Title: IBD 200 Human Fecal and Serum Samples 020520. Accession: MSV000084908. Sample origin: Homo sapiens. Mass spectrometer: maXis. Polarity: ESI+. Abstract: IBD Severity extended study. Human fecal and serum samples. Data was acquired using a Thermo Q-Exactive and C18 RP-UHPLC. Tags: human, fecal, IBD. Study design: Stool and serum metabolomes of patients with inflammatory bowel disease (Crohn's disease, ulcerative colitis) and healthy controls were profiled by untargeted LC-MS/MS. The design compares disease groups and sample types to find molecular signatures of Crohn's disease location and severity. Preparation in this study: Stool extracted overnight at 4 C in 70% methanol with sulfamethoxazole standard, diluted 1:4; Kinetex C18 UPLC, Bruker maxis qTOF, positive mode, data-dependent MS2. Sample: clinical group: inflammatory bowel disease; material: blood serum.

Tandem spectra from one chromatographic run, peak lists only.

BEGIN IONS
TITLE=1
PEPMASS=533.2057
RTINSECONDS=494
136.0191 23
161.0958 440
162.0983 115
164.0135 26
175.1103 279
176.1160 21
231.1734 999
232.1769 148
339.2502 64
382.1820 611
383.1813 99
384.1816 72
END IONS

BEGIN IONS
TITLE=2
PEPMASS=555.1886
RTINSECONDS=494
361.2298 49
404.1638 999
405.1635 196
406.1791 57
423.1967 38
426.8206 38
478.3326 77
END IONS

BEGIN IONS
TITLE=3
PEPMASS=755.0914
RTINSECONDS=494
184.0724 999
185.0757 39
361.2728 32
753.5879 26
END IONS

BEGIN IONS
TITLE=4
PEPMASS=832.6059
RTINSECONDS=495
86.0949 76
89.0583 31
146.9807 174
184.0720 999
185.0750 29
341.3024 30
342.3110 22
478.3396 28
502.3351 21
627.5245 53
628.5550 44
647.5035 208
648.5107 83
649.5137 199
650.5234 91
650.5746 29
651.5297 25
652.6006 64
771.4901 168
772.5021 65
773.5083 334
774.5161 147
775.5209 32
776.5963 99
777.6014 61
780.5532 37
830.5652 235
END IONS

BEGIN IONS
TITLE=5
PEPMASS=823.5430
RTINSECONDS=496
103.0811 36
184.0716 999
185.0736 196
348.2753 33
518.3255 43
542.4865 35
725.5399 37
726.5640 36
806.5620 55
820.5873 63
821.6616 37
END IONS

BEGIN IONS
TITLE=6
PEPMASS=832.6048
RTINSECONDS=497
86.0951 84
146.9810 185
184.0716 999
185.0738 28
186.0754 22
443.2432 20
478.3319 39
502.3185 34
548.3138 20
552.2404 21
575.5152 56
625.5267 37
627.5340 30
628.5336 40
647.5018 202
648.5063 145
649.5177 210
650.5325 42
651.5172 32
652.6046 45
771.4248 21
771.4984 193
772.4990 92
773.5088 361
774.5101 170
776.5952 74
777.4996 21
777.5935 59
778.5884 22
780.5565 27
830.5685 421
END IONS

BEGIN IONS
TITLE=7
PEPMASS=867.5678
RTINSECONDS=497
504.3381 647
603.5438 710
604.5267 407
667.4857 476
725.5500 537
780.5558 992
781.5258 544
806.5578 723
807.5762 999
836.6619 400
864.6423 469
865.4868 537
END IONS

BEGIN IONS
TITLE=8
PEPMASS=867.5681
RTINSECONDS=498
146.9796 370
184.0717 999
603.5286 445
605.5447 295
666.4864 242
726.5624 379
747.4960 197
754.5854 170
780.5418 546
781.5463 170
781.5955 170
804.5649 179
806.5751 588
807.5717 298
808.5743 173
809.6340 245
810.6522 200
811.5603 170
END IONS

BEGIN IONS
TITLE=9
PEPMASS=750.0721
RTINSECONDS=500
184.0723 493
185.0779 77
189.1313 47
269.2266 52
307.2999 113
339.2906 62
361.2712 999
362.2794 96
363.2952 51
364.2658 68
385.2744 400
386.2715 113
392.2910 473
478.3369 44
484.2802 82
569.4494 49
605.5484 174
606.5593 76
611.5413 253
612.5409 121
666.4799 51
671.4678 44
693.4739 82
694.5082 137
695.5309 92
725.5608 222
726.5383 80
726.5744 73
746.6076 199
747.6044 139
END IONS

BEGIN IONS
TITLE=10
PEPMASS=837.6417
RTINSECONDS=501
86.0965 52
146.9809 44
184.0724 999
185.0741 60
575.5075 22
650.5177 106
651.5236 44
652.6036 47
721.4847 45
722.4869 31
773.5096 22
774.5131 94
775.5036 39
776.5917 114
777.5995 42
778.6002 36
780.5503 124
781.5434 50
782.5655 91
783.5633 32
833.5916 179
834.5950 106
835.6060 56
835.6634 122
END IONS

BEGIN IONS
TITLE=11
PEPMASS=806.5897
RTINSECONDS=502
86.0955 22
146.9803 53
184.0721 999
185.0757 58
623.5020 50
747.4916 66
748.4980 24
END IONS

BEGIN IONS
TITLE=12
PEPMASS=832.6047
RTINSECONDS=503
86.0962 103
124.9977 40
146.9801 469
184.0721 916
185.0749 43
341.3010 41
469.2656 24
478.3336 20
528.3528 29
625.5260 51
626.5258 36
627.5356 100
628.5320 46
645.4741 27
646.4905 31
647.5009 637
648.5084 241
649.5147 677
650.5181 291
651.4592 21
651.5261 72
652.6029 74
770.4933 22
771.4922 594
772.4979 234
773.5078 653
774.5162 302
775.5197 59
776.5316 32
776.5921 117
777.5236 26
777.6004 32
780.5599 23
828.5599 49
829.5560 56
830.5699 999
END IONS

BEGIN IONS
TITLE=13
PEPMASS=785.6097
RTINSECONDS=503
86.0961 25
146.9805 109
184.0722 999
185.0758 63
577.5169 32
598.4884 23
599.4998 70
600.5032 32
722.4809 28
723.4935 82
724.4979 43
781.5541 39
782.5666 145
783.5704 87
END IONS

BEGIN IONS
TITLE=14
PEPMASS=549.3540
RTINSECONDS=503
89.0568 365
181.0246 353
184.0757 233
205.0815 249
211.0965 277
295.1884 321
313.2051 999
314.2066 273
331.2151 321
341.1707 493
343.1967 525
345.1785 329
478.3328 277
506.3579 465
507.3747 373
547.3318 241
END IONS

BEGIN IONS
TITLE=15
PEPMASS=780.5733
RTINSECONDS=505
86.0955 33
124.9980 22
146.9805 165
184.0722 999
185.0749 42
575.5055 38
577.5190 27
597.4853 94
598.4883 45
599.5005 48
600.5080 23
721.4774 87
722.4802 49
723.4940 58
724.4962 26
END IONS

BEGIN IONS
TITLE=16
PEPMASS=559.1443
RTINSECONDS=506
319.2227 728
339.2487 999
END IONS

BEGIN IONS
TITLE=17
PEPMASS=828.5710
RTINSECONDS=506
86.0961 78
133.0845 44
146.9812 101
149.1319 26
184.0720 999
185.0754 106
341.3109 36
488.2342 29
502.3256 24
576.2698 24
583.4307 26
625.5223 71
626.5180 26
627.5258 34
645.4866 86
646.4889 26
647.5033 314
648.5028 102
649.5197 300
650.5126 51
768.5532 29
769.4750 57
770.4789 31
771.4987 419
772.5016 133
773.5085 359
774.5153 138
774.5779 26
806.5627 25
810.5300 24
824.6591 31
826.5154 29
END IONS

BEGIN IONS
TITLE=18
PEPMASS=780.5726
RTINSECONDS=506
86.0956 39
146.9804 132
184.0721 999
185.0763 40
575.5031 29
577.5219 23
597.4860 68
598.4890 30
599.4989 55
600.5035 20
721.4772 65
722.4873 27
723.4916 49
724.4970 21
END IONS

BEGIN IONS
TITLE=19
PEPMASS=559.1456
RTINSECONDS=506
223.0660 807
224.0646 852
228.0377 436
286.0092 512
301.0577 877
357.0704 999
362.2555 384
END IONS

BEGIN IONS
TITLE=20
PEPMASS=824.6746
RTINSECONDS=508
86.0945 27
146.9797 68
184.0716 999
186.0745 28
191.1268 27
205.1447 24
337.1960 22
393.2859 27
398.7622 37
478.3208 37
623.5023 36
625.5187 24
645.4858 106
646.4948 35
647.5002 172
721.4680 22
725.5793 22
754.5944 24
762.5778 48
769.4660 50
769.5389 29
770.4832 40
771.4990 101
780.5613 25
820.6158 45
821.6149 39
822.5910 26
824.6695 53
END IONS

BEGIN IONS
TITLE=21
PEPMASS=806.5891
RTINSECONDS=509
86.0961 33
146.9807 103
184.0723 999
185.0748 38
601.5168 27
623.5010 116
624.5053 42
747.4935 116
748.4961 52
749.5065 30
804.5504 26
END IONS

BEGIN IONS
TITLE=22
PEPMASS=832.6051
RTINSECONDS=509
86.0958 155
146.9806 456
184.0725 408
185.0763 24
341.3042 35
489.2375 32
625.5190 81
626.5238 46
627.5331 107
628.5402 31
645.4855 57
646.4885 75
647.5009 566
648.5040 217
649.5175 656
650.5206 318
651.5259 67
652.6011 54
769.4760 72
770.4854 61
771.4940 577
772.4984 268
773.5089 692
774.5103 285
775.5138 77
776.5331 23
776.5928 88
777.5848 34
778.6054 21
828.5475 77
829.5532 116
830.5668 999
END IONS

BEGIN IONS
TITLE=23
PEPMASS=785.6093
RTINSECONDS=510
86.0960 60
146.9806 296
184.0724 999
185.0760 57
576.5119 21
577.5184 90
578.5241 37
598.4904 65
599.4995 211
600.5039 85
722.4820 75
723.4935 253
724.4970 106
725.5037 30
729.4843 36
781.5568 111
782.5669 404
783.5709 229
END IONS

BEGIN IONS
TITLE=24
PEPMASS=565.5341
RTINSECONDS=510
71.0844 76
79.0533 71
81.0687 156
83.0842 193
85.1007 186
93.0683 92
95.0847 242
97.0632 77
97.1011 306
107.0847 98
109.1003 115
111.0787 82
111.1140 108
121.0998 463
123.1157 69
125.0955 182
135.1159 360
139.1118 139
149.1322 296
153.1252 275
163.1484 138
167.1411 83
177.1629 175
195.1724 93
209.1894 100
247.1632 78
247.2413 535
248.2443 169
265.2520 999
266.2536 264
283.2626 115
339.2484 479
340.2526 117
343.1969 113
529.5022 130
563.4214 156
END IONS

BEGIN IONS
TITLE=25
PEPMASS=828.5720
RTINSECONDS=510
86.0962 311
124.9998 21
146.9807 512
184.0720 525
185.0766 51
341.3051 61
487.2168 23
489.2319 20
548.3173 22
623.5090 55
625.5162 115
626.5234 38
627.5336 90
628.5336 42
645.4835 280
646.4908 119
647.5006 969
648.5042 280
649.4312 23
649.5173 642
650.5228 241
651.5261 32
769.4810 231
770.4870 135
771.4934 999
772.4976 298
773.5114 712
774.5092 292
775.5073 40
825.6592 21
END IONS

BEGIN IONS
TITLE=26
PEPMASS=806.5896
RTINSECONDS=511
86.0956 24
146.9808 63
184.0722 999
185.0759 47
623.5023 53
624.5069 21
747.4949 61
748.5021 29
END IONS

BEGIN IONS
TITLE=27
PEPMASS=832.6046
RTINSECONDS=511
86.0959 144
146.9810 325
184.0722 999
185.0759 68
341.3047 30
625.5239 57
626.5178 29
627.5392 40
645.4866 84
646.4913 82
647.5040 444
648.5053 211
649.5155 514
650.5208 229
651.5261 53
652.6073 47
653.6058 22
769.4717 55
770.4736 52
771.4938 510
772.4960 197
773.5070 593
774.5143 251
775.5142 88
776.5952 98
777.5450 25
777.5990 59
778.5850 23
828.5512 81
829.5563 94
830.5685 712
END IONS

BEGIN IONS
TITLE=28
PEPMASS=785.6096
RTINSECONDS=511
86.0955 32
146.9807 101
184.0722 999
185.0756 61
577.5187 40
598.4862 25
599.5001 73
600.5059 28
722.4799 26
723.4942 83
724.4957 37
781.5565 29
782.5655 111
783.5708 55
END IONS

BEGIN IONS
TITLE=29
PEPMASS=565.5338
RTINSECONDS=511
67.0531 36
83.0861 52
95.0848 80
97.0980 40
107.0847 85
111.0800 36
111.1172 79
121.0996 145
123.1149 75
125.0955 47
135.1144 139
137.1309 53
139.1127 69
149.1327 107
153.1268 34
163.1471 88
165.1608 55
177.1597 45
181.1576 47
205.1895 38
209.1868 56
247.1638 77
247.2402 125
265.2525 417
266.2543 108
283.2643 52
284.2969 36
339.2498 999
340.2552 195
341.1809 43
341.2542 51
343.1923 68
361.2007 45
506.3582 43
530.5004 33
563.4225 252
END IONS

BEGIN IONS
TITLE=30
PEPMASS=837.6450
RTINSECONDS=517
86.0956 31
146.9808 32
184.0724 999
185.0762 57
650.5211 30
652.6034 43
721.4760 25
774.5153 24
776.5924 70
777.6010 30
778.5937 26
780.5521 68
781.5515 39
782.5647 72
783.5753 20
833.5895 61
834.6119 45
835.6651 105
END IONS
